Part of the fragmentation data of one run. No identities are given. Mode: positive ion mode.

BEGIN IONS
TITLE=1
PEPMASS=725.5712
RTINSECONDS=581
115.112 14
117.091 14
173.154 11
231.200 8
233.172 7
369.796 8
678.002 7
685.431 11
686.438 7
711.936 7
714.066 10
715.064 9
721.312 8
722.316 7
722.554 100
722.847 7
723.053 79
723.135 7
723.338 13
723.473 8
723.555 55
724.055 24
END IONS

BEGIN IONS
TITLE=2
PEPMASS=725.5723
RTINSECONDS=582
115.111 11
116.115 4
133.087 4
173.153 6
175.135 6
233.172 5
262.199 4
299.245 4
405.322 4
637.786 5
685.428 10
714.036 8
714.538 11
715.038 7
716.526 6
722.346 6
722.551 100
723.054 94
723.338 7
723.553 45
723.702 5
724.062 25
END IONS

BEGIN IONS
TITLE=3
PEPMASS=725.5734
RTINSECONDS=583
115.110 10
117.093 5
173.153 18
175.129 9
185.131 6
231.195 4
272.197 3
311.224 4
347.282 4
654.861 5
685.429 10
714.044 5
714.545 4
715.534 5
717.025 5
717.501 4
722.319 7
722.552 81
723.054 100
723.554 34
723.890 5
724.059 25
END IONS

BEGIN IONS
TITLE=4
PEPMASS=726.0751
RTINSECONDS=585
115.111 13
117.089 10
118.101 5
173.156 13
231.199 6
233.172 10
243.178 5
270.217 5
429.278 6
445.312 5
450.821 4
487.337 4
685.437 7
714.546 9
715.041 11
716.513 6
717.009 7
722.551 63
723.056 100
723.556 63
724.061 35
724.557 12
END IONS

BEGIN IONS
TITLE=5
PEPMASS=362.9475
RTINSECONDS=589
105.034 13
123.943 17
158.964 12
163.075 73
164.079 37
165.085 16
226.951 100
292.923 14
344.350 12
361.194 14
END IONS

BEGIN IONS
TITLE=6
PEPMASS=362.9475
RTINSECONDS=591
90.976 39
105.034 64
151.104 33
158.962 100
163.075 71
164.078 89
169.194 31
185.979 34
226.950 93
243.100 28
296.909 34
318.867 33
END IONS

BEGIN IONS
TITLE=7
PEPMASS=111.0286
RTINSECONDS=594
91.006 73
98.959 51
99.933 56
100.012 98
109.016 100
END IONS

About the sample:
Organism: Homo sapiens
MS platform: maXis
Material: skin swab
Dataset: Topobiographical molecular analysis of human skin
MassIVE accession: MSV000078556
